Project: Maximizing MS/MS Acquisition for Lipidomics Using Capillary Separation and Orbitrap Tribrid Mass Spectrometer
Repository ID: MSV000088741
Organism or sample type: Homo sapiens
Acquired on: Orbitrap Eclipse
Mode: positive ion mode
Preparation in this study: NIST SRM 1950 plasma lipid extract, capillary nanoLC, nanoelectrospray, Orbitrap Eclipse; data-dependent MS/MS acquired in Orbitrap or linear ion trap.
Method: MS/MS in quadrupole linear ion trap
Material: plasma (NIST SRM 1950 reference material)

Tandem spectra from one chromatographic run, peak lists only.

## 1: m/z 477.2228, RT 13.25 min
over 70%: 119.0731 | 10 to 30%: 149.0280; 166.9570; 221.0540; 222.0741; 224.9601; 225.9810; 239.0320; 240.0390; 265.1111; 296.1250; 299.9601; 370.1570; 383.2550

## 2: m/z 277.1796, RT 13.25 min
over 70%: 222.1411 | 30 to 70%: 57.0241; 166.0461; 221.1290; 236.1720 | 10 to 30%: 58.0320; 81.0740; 105.1330; 109.0591; 161.8811; 163.0941; 175.9820; 194.0060; 261.1201

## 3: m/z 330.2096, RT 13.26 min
over 70%: 91.0130 | 30 to 70%: 66.9751; 95.0990; 113.0660; 148.9420 | 10 to 30%: 56.9560; 81.0020; 98.9741; 109.0580; 131.1190; 135.0030; 223.0530; 241.0981; 277.1901

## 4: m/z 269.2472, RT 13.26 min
over 70%: 99.0871 | 30 to 70%: 54.8980; 56.9901; 100.0161 | 10 to 30%: 55.9110; 68.9980; 81.1050; 82.9690; 95.0670; 123.0971; 124.0561; 157.9790; 213.0321; 227.8210

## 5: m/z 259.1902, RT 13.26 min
over 70%: 241.1930 | 30 to 70%: 54.9720; 56.9780; 99.0320; 111.1120; 121.0160; 147.0290; 149.0040; 167.0360; 173.0780; 185.0601; 203.1350; 212.9850; 217.0060

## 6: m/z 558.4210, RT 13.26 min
over 70%: 89.0691; 132.9960 | 30 to 70%: 71.0720; 119.0370; 177.0850 | 10 to 30%: 85.1141; 116.9731; 122.9941; 130.9721; 220.9870; 301.1990; 369.0400; 397.2860; 415.2710

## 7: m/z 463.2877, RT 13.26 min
over 70%: 359.9840 | 30 to 70%: 358.9290; 430.0551 | 10 to 30%: 73.0330; 149.0710; 167.0670; 342.1140; 365.2980 | up to 10%: 90.9810; 167.9140; 191.1041; 223.1170; 287.1671; 445.3300

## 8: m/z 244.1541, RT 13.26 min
over 70%: 54.9551; 83.0670 | 30 to 70%: 159.9290 | 10 to 30%: 72.9670; 84.9430; 112.0430; 188.0670; 214.0700; 215.9451; 226.0180 | up to 10%: 57.0120; 121.0770; 129.9160; 169.9341

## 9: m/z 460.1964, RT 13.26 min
over 70%: 119.0620 | 30 to 70%: 120.0650 | 10 to 30%: 133.0150; 148.9450; 167.0380; 226.9970; 238.9740; 301.1100 | up to 10%: 123.0450; 151.0380; 164.9550; 225.0340; 285.1360; 297.2840

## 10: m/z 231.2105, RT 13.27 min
over 70%: 56.9920; 174.9770; 185.0550 | 30 to 70%: 93.0791; 101.0461; 105.0640; 109.0450; 133.0520; 147.0580; 157.0280; 161.0300; 189.0900; 212.9860; 216.1620

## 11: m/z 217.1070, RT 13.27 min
over 70%: 95.0800 | 30 to 70%: 140.9771 | 10 to 30%: 76.9980; 105.0790 | up to 10%: 57.0621; 107.0810; 109.0530; 121.0710; 135.1230; 159.0430; 163.0670; 177.0280; 201.1590; 203.1100

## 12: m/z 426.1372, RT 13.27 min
over 70%: 229.0850; 271.0130 | 30 to 70%: 59.0361; 104.1141; 330.9781; 391.1680 | 10 to 30%: 89.0511; 98.8960; 132.9240; 211.0270; 212.0001; 278.1761; 282.1330; 348.9141

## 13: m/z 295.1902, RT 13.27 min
over 70%: 225.0150 | 10 to 30%: 56.9341; 73.0161; 91.0011; 227.0031 | up to 10%: 85.0650; 95.0321; 133.0580; 137.0240; 165.0280; 193.1770; 217.0170; 221.1230; 277.1930

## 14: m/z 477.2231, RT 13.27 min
over 70%: 119.0630; 120.1041; 226.9400; 239.0040; 241.0090; 297.1471; 301.0010; 371.1201 | 30 to 70%: 167.0880; 221.0251; 223.0700; 225.0480; 295.1241; 299.1130

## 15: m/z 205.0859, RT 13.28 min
over 70%: 164.9840; 191.1150 | 30 to 70%: 150.0030; 164.0950 | 10 to 30%: 42.9180; 57.0540; 107.0110; 119.9611; 122.0030; 133.0780; 146.0390; 148.8921; 163.1930; 188.1790

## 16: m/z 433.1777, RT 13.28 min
over 70%: 119.0421 | 30 to 70%: 120.0780 | 10 to 30%: 99.0210; 135.1071; 136.0641 | up to 10%: 68.9440; 107.0821; 111.0440; 128.9750; 133.0500; 147.0520; 208.7990; 210.8400; 416.1950

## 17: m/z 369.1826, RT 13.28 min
over 70%: 149.0370; 167.0230; 299.0391 | 10 to 30%: 281.0591; 313.1071; 327.0840 | up to 10%: 73.0620; 82.9970; 91.0590; 166.2170; 225.0690; 257.0821; 283.0180; 299.7560

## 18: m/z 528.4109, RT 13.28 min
over 70%: 89.0031; 133.0240; 528.4080 | 30 to 70%: 102.0430; 511.4270 | 10 to 30%: 57.0220; 58.9180; 71.0510; 85.0660; 119.1370; 176.9861; 457.1990; 475.1731; 510.1400

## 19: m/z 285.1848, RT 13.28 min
over 70%: 267.2090; 268.9170 | 30 to 70%: 56.9891; 71.0520; 95.0150; 99.1090; 109.0630; 123.0270; 141.0560; 141.9541; 143.0841; 144.0251; 197.0821; 239.0520

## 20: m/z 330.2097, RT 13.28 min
over 70%: 99.0130 | 10 to 30%: 187.1870; 222.0560; 240.0300 | up to 10%: 57.0010; 81.0360; 94.9380; 97.0830; 123.1200; 128.9900; 174.9751; 209.1630; 239.0720; 311.1891

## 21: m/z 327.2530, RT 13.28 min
over 70%: 98.9871 | 30 to 70%: 153.0260; 233.0421 | 10 to 30%: 95.0160; 109.1290; 175.0460; 228.0951; 229.1230; 251.0311; 267.1051; 309.1430 | up to 10%: 56.9761; 123.0841; 215.0570

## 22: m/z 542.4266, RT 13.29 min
over 70%: 89.0290; 133.1320 | 30 to 70%: 184.0660; 327.3191; 482.1680 | 10 to 30%: 70.9910; 151.0190; 177.0460; 202.0980; 281.1151; 453.3250; 471.4231; 489.3981; 492.2210

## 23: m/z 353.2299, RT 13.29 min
over 70%: 297.1700 | 30 to 70%: 335.1690 | 10 to 30%: 56.9930; 95.0490; 98.9930; 109.1201; 119.1471; 121.0540; 123.0520; 133.0461; 173.1560; 241.1180; 293.0951; 317.1001

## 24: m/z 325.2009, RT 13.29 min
over 70%: 56.9420; 209.0530; 269.2250; 307.1581 | 30 to 70%: 69.0150; 81.0170; 83.0150; 95.0870; 97.1040; 109.1490; 222.9680; 237.1060; 251.1410 | 10 to 30%: 265.1850

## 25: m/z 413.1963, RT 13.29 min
over 70%: 119.0960; 133.1170 | 10 to 30%: 279.0980; 301.1430 | up to 10%: 57.0181; 70.9311; 81.0670; 83.0551; 101.0370; 111.0510; 115.0821; 121.0330; 135.0930; 395.0970

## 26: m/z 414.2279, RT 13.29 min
over 70%: 119.0831 | 10 to 30%: 102.0790; 133.0930; 135.0760 | up to 10%: 68.9640; 83.0010; 85.0370; 111.0040; 120.0831; 123.0780; 129.0510; 134.0490; 157.0430; 263.1640

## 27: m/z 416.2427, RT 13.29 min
over 70%: 119.0831 | 30 to 70%: 120.0601 | 10 to 30%: 121.0841 | up to 10%: 56.9300; 68.9790; 75.0830; 129.0910; 130.9930; 133.0190; 134.0111; 135.1010; 136.1470; 149.1430; 399.0851

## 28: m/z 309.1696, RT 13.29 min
over 70%: 58.9581 | 30 to 70%: 56.9300; 85.0080; 115.0280; 123.0331; 221.0810 | 10 to 30%: 83.1070; 95.1001; 165.0510; 175.1461; 179.0060; 193.0280; 207.1380; 291.1590

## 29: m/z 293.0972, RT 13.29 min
over 70%: 221.1301 | 30 to 70%: 161.0461; 203.0650 | 10 to 30%: 57.0401; 123.0441; 124.0030; 164.9880; 175.0750 | up to 10%: 101.0820; 179.0270; 193.2340; 197.9120; 237.9870; 277.1790

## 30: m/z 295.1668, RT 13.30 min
over 70%: 225.0161 | 10 to 30%: 57.0370; 73.0340; 91.0620; 226.9900 | up to 10%: 85.0120; 94.9840; 133.1370; 165.0180; 193.1720; 216.9561; 221.1730; 222.1340; 277.1360

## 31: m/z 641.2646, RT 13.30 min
over 70%: 623.2860 | 30 to 70%: 369.2210; 567.2141 | 10 to 30%: 255.0130; 313.0881; 393.0351; 449.1201 | up to 10%: 83.0940; 181.0450; 282.9860; 337.0451; 467.1111; 585.1940; 622.8850

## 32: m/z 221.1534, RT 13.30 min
over 70%: 91.0971 | 30 to 70%: 72.9991; 92.0551; 143.1000; 144.0050 | 10 to 30%: 56.9531; 73.9220; 105.1390; 106.0331; 137.1030; 162.0661; 166.0470; 180.1080 | up to 10%: 138.0401

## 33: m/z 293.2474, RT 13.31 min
over 70%: 122.9800 | 10 to 30%: 101.0210; 197.0470 | up to 10%: 56.9830; 81.0380; 95.1080; 109.0340; 149.0330; 181.1740; 219.1360; 233.1400; 237.0721; 264.9940; 275.1130

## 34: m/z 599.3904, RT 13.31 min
over 70%: 184.0821; 216.1010 | 30 to 70%: 298.0760 | 10 to 30%: 91.1260; 101.0390; 133.0201; 146.8880; 166.0020; 200.1940; 202.0511; 357.0901; 385.2411; 437.3420; 499.2771

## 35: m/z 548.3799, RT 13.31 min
over 70%: 89.0940 | 30 to 70%: 133.0031; 165.0241; 177.1280; 249.2070; 293.1260 | 10 to 30%: 85.1140; 205.0760; 209.1410; 359.3680; 447.2080; 454.2761; 530.9290; 531.4131

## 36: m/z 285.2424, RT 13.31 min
over 70%: 99.0891; 142.0750; 144.1451 | 30 to 70%: 54.9310; 57.0030; 84.0920; 88.0210; 95.1031; 109.1050; 123.0670; 143.0590; 159.9130; 268.9200 | 10 to 30%: 83.0880

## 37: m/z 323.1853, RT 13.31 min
over 70%: 323.1840 | 10 to 30%: 98.9130; 123.1310; 137.1020 | up to 10%: 56.9141; 95.0930; 121.0161; 133.0440; 135.1470; 151.1090; 169.0290; 221.1940; 267.0990; 305.2081

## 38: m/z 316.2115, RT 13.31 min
over 70%: 216.0820; 316.2070 | 30 to 70%: 102.1010 | 10 to 30%: 85.0190; 123.0710; 159.0000; 176.0320; 188.0970 | up to 10%: 54.9641; 56.9250; 81.0770; 204.0740; 260.0620; 298.2190

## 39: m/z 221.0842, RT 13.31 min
over 70%: 149.0110 | 10 to 30%: 72.9990; 91.0571; 93.0970; 208.9691 | up to 10%: 57.0700; 75.0201; 95.0780; 107.0690; 121.0781; 163.1010; 181.0270; 205.1120; 208.1240

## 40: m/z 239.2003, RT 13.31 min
over 70%: 221.1290 | 30 to 70%: 57.0020; 73.0110; 91.0770 | 10 to 30%: 44.9011; 69.0250; 81.0130; 89.0770; 95.0380; 104.9570; 123.0070; 137.1140; 193.0691; 197.0840

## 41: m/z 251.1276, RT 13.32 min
over 70%: 58.9571 | 30 to 70%: 148.9751 | 10 to 30%: 56.9600; 95.1000; 98.9461; 133.0890; 191.1330; 233.1100 | up to 10%: 69.0001; 109.0311; 120.0630; 121.1630; 135.1130; 195.1330

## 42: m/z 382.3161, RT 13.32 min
over 70%: 58.9980 | 10 to 30%: 56.9750; 173.2070; 364.2641 | up to 10%: 70.8891; 81.0061; 88.9410; 101.1411; 116.9720; 123.1670; 175.0471; 198.9430; 240.9510; 346.2881

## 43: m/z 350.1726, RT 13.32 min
over 70%: 136.1060 | 10 to 30%: 123.0311; 124.1141; 171.1040 | up to 10%: 55.9640; 115.0900; 132.9980; 135.0220; 143.0660; 162.0110; 177.0361; 202.1091; 218.0140; 256.0020

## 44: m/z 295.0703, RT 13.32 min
over 70%: 225.0101 | 10 to 30%: 56.9411; 72.9940; 91.0370; 227.0220 | up to 10%: 123.0620; 133.0020; 137.0300; 165.0550; 193.0930; 217.0220; 221.1071; 222.1230; 277.2231

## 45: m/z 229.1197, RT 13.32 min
over 70%: 99.9711 | 30 to 70%: 68.9540; 108.0181 | 10 to 30%: 54.9291; 56.9671; 67.0461; 83.0910; 88.0270; 95.0741; 108.9840; 114.0970; 145.0060; 159.0520; 173.1151

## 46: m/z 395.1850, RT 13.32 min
over 70%: 395.1810 | 30 to 70%: 225.0450 | 10 to 30%: 121.0310; 133.1140; 197.0470; 335.2050 | up to 10%: 81.0210; 95.0200; 105.0621; 111.0831; 123.0470; 199.1510; 301.0500; 377.1551

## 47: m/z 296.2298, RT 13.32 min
over 70%: 225.9991 | 30 to 70%: 225.0791 | 10 to 30%: 73.0600; 73.9890; 91.0321; 227.9690 | up to 10%: 87.0480; 92.0550; 149.0290; 194.0790; 222.0020; 223.1830; 226.9151; 278.1511

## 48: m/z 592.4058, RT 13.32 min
over 70%: 89.0250 | 30 to 70%: 133.1670; 184.0361; 249.2310 | 10 to 30%: 87.0330; 123.0261; 167.0940; 177.1530; 221.0790; 234.8881; 491.2801; 539.1620; 574.3741; 575.3480

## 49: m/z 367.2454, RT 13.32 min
over 70%: 243.9970 | 30 to 70%: 58.9560; 132.9220; 226.0290; 311.1530; 349.1620 | 10 to 30%: 56.9940; 85.0271; 109.0840; 123.1060; 137.0950; 197.1360; 203.1030; 307.1551

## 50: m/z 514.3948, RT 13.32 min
over 70%: 100.0571 | 30 to 70%: 88.9741; 119.0980; 132.9830 | 10 to 30%: 71.0311; 102.1380; 177.0461; 371.1740 | up to 10%: 87.9701; 123.1380; 134.9440; 443.2320; 468.4011; 497.3320

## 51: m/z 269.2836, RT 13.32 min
over 70%: 99.0380 | 30 to 70%: 54.9480; 68.9680; 109.0820 | 10 to 30%: 56.9730; 81.0280; 83.0640; 95.0551; 111.0680; 121.1620; 123.0590; 137.1250; 148.9770; 213.0870

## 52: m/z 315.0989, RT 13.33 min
over 70%: 91.1000; 187.0701 | 30 to 70%: 57.0090; 92.1091; 121.0350; 133.0700; 139.0930; 149.0900; 203.0090 | 10 to 30%: 54.9280; 81.1000; 93.0830; 151.0300; 227.0361

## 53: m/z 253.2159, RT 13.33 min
over 70%: 56.9610; 95.0720; 236.1591 | 30 to 70%: 54.9550; 57.9620; 69.0400; 80.9960; 99.0580; 109.0110; 121.0460; 122.1030; 184.0760; 198.1301; 222.1161

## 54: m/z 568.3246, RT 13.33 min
over 70%: 184.0690; 568.3240 | 10 to 30%: 123.1231; 135.9940; 215.9821; 412.0551; 423.3560; 515.1810; 533.0771 | up to 10%: 136.9600; 242.1491; 298.2470; 312.2780; 486.6720

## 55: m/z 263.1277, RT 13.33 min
over 70%: 133.1250 | 30 to 70%: 56.9961; 80.9861; 95.0650; 123.0960 | 10 to 30%: 68.9130; 107.0281; 119.1190; 135.1500; 137.0911; 149.0641; 165.0311; 221.0101; 245.0781

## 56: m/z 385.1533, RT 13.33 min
over 70%: 225.0840; 227.0181 | 30 to 70%: 221.0750; 223.0040; 240.9850; 300.9560; 331.0580 | 10 to 30%: 73.0370; 91.0610; 148.9440; 226.0520; 239.1210; 240.1110; 297.1400

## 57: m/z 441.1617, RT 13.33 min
over 70%: 99.0130 | 30 to 70%: 119.0930 | 10 to 30%: 352.1010 | up to 10%: 58.9390; 84.9190; 102.1411; 123.1020; 132.9990; 177.0580; 268.9041; 276.9021; 315.2370; 381.2711; 423.3710

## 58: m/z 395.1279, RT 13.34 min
over 70%: 197.0610; 225.0600 | 30 to 70%: 121.1060; 133.0280; 301.0440; 335.2150 | 10 to 30%: 199.0760 | up to 10%: 95.0650; 105.1140; 123.0950; 171.1831; 230.8910; 359.2970; 377.2810

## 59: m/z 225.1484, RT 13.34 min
over 70%: 81.0741; 105.0191 | 30 to 70%: 56.9921; 79.0021 | 10 to 30%: 68.9990; 95.0191; 97.0870; 109.0610; 123.1551; 147.0210; 165.0410; 197.0170; 207.1200; 208.9280

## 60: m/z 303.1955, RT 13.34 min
over 70%: 285.1090 | 30 to 70%: 95.0440; 98.9850; 100.0280; 105.1050; 106.9860; 121.1161; 123.0600; 132.9841; 215.0450; 243.1540; 257.1250; 267.2610 | 10 to 30%: 109.1131

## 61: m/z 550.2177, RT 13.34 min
over 70%: 241.0080 | 30 to 70%: 221.0860; 222.1390; 223.0000; 226.1111; 226.9541; 239.0380; 240.1110; 296.9850; 298.0630; 372.1960 | 10 to 30%: 225.2711; 356.1840; 370.2220

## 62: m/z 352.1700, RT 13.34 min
over 70%: 99.0701 | 30 to 70%: 138.0110 | 10 to 30%: 123.0770; 124.1410 | up to 10%: 71.0100; 89.0431; 101.0171; 133.0270; 137.0920; 163.9630; 195.0370; 202.1520; 334.2270; 335.1000

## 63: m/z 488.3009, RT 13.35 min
over 70%: 119.1421 | 10 to 30%: 135.0311 | up to 10%: 68.9781; 82.9560; 84.0790; 88.0330; 104.0850; 123.0650; 126.9840; 133.0911; 203.1190; 327.2650; 415.1790; 471.2630

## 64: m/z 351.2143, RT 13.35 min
over 70%: 101.0881; 136.0240; 137.0500 | 30 to 70%: 81.0721; 95.1111; 102.0881; 123.1610; 124.1060; 171.0061; 193.1340; 202.1050; 228.0331; 295.1780; 333.1510

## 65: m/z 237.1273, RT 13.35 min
over 70%: 56.9880; 94.9931; 107.1050; 133.0170; 181.0900; 219.1350 | 30 to 70%: 59.0060; 68.9760; 83.0600; 105.0280; 111.0881; 121.0521; 137.1051; 195.1140

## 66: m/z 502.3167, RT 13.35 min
over 70%: 119.0530 | 10 to 30%: 95.1240; 101.9700; 133.0020; 135.0600; 285.2701; 308.3820; 387.7731; 415.2211; 448.8030; 456.1301; 466.4200; 474.2200; 484.2180

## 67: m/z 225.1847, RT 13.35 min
over 70%: 54.8951 | 30 to 70%: 81.0751 | 10 to 30%: 79.0210; 104.9611 | up to 10%: 56.9530; 68.9751; 97.1281; 99.0760; 109.1210; 123.1140; 146.9821; 197.0780; 207.1010; 209.0840

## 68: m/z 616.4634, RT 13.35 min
over 70%: 133.1231 | 30 to 70%: 85.0800; 89.0881 | 10 to 30%: 71.0341; 80.9990; 82.9420; 117.0510; 177.0381; 598.3750; 599.3350 | up to 10%: 72.9841; 192.8580; 227.1571; 583.2380

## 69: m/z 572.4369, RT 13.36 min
over 70%: 133.0990; 383.2020 | 30 to 70%: 71.0350; 85.0791; 89.0740; 109.0871 | 10 to 30%: 119.0070; 135.0551; 177.0540; 526.2510; 555.3621 | up to 10%: 154.9430; 157.0611; 501.3820

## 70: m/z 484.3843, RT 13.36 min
over 70%: 88.0380 | 30 to 70%: 89.0220; 102.0761; 133.1100; 202.0591; 216.1240; 285.1681 | 10 to 30%: 71.0390; 85.0601; 184.1100; 284.0760; 335.2540; 384.2841; 412.9190

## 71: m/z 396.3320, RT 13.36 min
over 70%: 85.1200 | 30 to 70%: 89.0660 | 10 to 30%: 59.9660; 71.0910; 83.1100; 121.0490; 133.0380; 198.0030; 225.9490; 239.2140; 336.2350 | up to 10%: 80.9550; 301.9390; 379.2970

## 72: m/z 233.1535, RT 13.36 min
over 70%: 177.1351; 218.1100 | 30 to 70%: 57.0220; 94.9390; 107.1170; 133.1600; 135.0720; 149.1221; 159.0941; 162.9590; 205.0750; 215.1021 | 10 to 30%: 109.1200; 123.0350

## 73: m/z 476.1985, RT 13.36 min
over 70%: 202.0470 | 30 to 70%: 102.0991; 119.0950; 123.0900; 224.0950; 227.0531; 240.1110; 240.9130; 285.0061; 298.2300; 334.6620; 372.0081; 385.1360; 461.1890

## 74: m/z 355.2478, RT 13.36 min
over 70%: 119.1111 | 30 to 70%: 90.9911; 284.9920 | 10 to 30%: 73.0151; 302.9390 | up to 10%: 81.1151; 82.9960; 85.0150; 109.1190; 122.9980; 268.9880; 295.1650; 299.1660; 337.2310

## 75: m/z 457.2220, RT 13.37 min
over 70%: 119.0820 | 10 to 30%: 102.0180; 439.0560 | up to 10%: 121.0041; 133.0520; 202.0140; 234.7351; 239.0740; 299.1580; 335.2141; 397.1900; 407.0680; 411.1470; 439.5310

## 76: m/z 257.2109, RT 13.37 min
over 70%: 257.2080 | 30 to 70%: 108.0981 | 10 to 30%: 54.9400; 57.0210; 69.0281; 95.0021; 109.0890; 136.0190; 142.0981; 158.9910; 201.0790 | up to 10%: 123.1060; 173.0240; 183.0630

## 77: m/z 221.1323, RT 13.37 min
over 70%: 91.1121; 143.0630 | 30 to 70%: 73.0441 | 10 to 30%: 57.0391; 95.0110; 105.0571; 137.0710; 161.0571; 164.9660; 179.0831 | up to 10%: 128.0381; 133.1400; 175.0981; 193.0981

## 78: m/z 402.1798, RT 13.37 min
over 70%: 225.0470; 225.9751; 240.0630; 296.1070 | 30 to 70%: 99.0240; 221.0580; 222.0730; 239.0700; 300.0530 | 10 to 30%: 100.0820; 167.0970; 295.1680; 299.1430; 314.0000

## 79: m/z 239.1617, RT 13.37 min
over 70%: 221.1440 | 30 to 70%: 56.9631; 91.0020 | 10 to 30%: 69.0271; 72.9810; 81.1151; 83.0441; 84.9351; 89.0200; 105.0080; 109.0810; 123.1000; 132.9820; 137.0310

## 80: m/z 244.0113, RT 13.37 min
over 70%: 54.9600; 82.9940 | 30 to 70%: 159.9170 | 10 to 30%: 73.0041; 84.9481; 188.0141; 215.8611; 226.2280 | up to 10%: 103.0940; 112.0820; 129.9881; 131.9810; 157.9491; 161.9040

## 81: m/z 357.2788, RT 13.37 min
over 70%: 91.0440; 287.0430 | 30 to 70%: 73.0030; 81.0761; 121.0540; 123.0700; 135.1541; 147.1230; 149.1080; 161.1631; 215.2490; 247.0921; 275.3070; 339.1660

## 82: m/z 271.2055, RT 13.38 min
over 70%: 56.9421; 95.0450; 109.1460 | 30 to 70%: 68.9510; 71.0080; 80.9830; 83.0540; 85.0270; 111.0630; 123.1300; 133.1610; 142.0431; 159.0790; 228.9030

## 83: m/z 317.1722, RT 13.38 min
over 70%: 133.0480 | 30 to 70%: 105.0390; 123.1241; 216.1660; 217.0500; 261.1220; 299.1420 | 10 to 30%: 147.1060; 187.2331; 197.1170; 243.1111; 253.0030; 257.1230; 271.0910

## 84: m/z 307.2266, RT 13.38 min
over 70%: 121.0390 | 30 to 70%: 109.0410; 163.1260; 213.0160; 289.2480 | 10 to 30%: 69.0620; 95.0730; 123.1050; 133.1280; 134.1510; 159.0760; 165.0860; 233.0500; 261.2310

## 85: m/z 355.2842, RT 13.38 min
over 70%: 119.1451 | 30 to 70%: 73.0270; 90.9970; 285.0680 | 10 to 30%: 268.9760 | up to 10%: 56.9851; 95.1020; 109.1460; 111.0641; 123.0750; 133.0950; 135.0581; 299.2290; 337.1671

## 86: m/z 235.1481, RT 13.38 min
over 70%: 57.0451; 179.1640 | up to 10%: 81.0411; 91.0260; 95.0960; 105.0860; 108.9480; 119.1311; 122.9960; 133.1241; 135.0850; 217.2021; 219.1740; 220.0870

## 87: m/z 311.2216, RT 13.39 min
over 70%: 221.0650; 239.0721 | 30 to 70%: 224.9760 | 10 to 30%: 72.9820; 91.0940 | up to 10%: 57.0080; 71.0640; 85.0531; 95.0851; 97.1270; 109.1000; 226.9380; 265.1530; 293.2050

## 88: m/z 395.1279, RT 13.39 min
over 70%: 84.9331 | 30 to 70%: 89.0970; 133.0141 | 10 to 30%: 56.9210; 58.9041; 59.9940; 69.0021; 121.0080; 134.1060; 197.1980; 198.0940; 225.0910; 225.8250; 226.1790

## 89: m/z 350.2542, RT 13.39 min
over 70%: 135.9870 | 10 to 30%: 123.1401; 171.1021 | up to 10%: 56.0200; 74.0880; 115.0990; 133.1000; 142.1470; 143.1051; 147.0910; 162.0240; 177.0600; 250.1461; 256.2010

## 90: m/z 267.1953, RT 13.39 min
over 70%: 99.0500 | 30 to 70%: 54.9680 | 10 to 30%: 56.9680; 68.9660; 81.1090; 83.0700; 95.0201; 109.0490; 121.1340; 123.0820 | up to 10%: 85.0021; 97.0530; 107.1220; 213.0990

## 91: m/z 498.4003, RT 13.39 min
over 70%: 102.0120 | 30 to 70%: 89.0371; 100.0660; 123.0960; 133.1270; 177.1760; 202.0441; 283.1591; 421.1121 | 10 to 30%: 85.0981; 195.0780; 284.2920; 284.8020; 334.7650
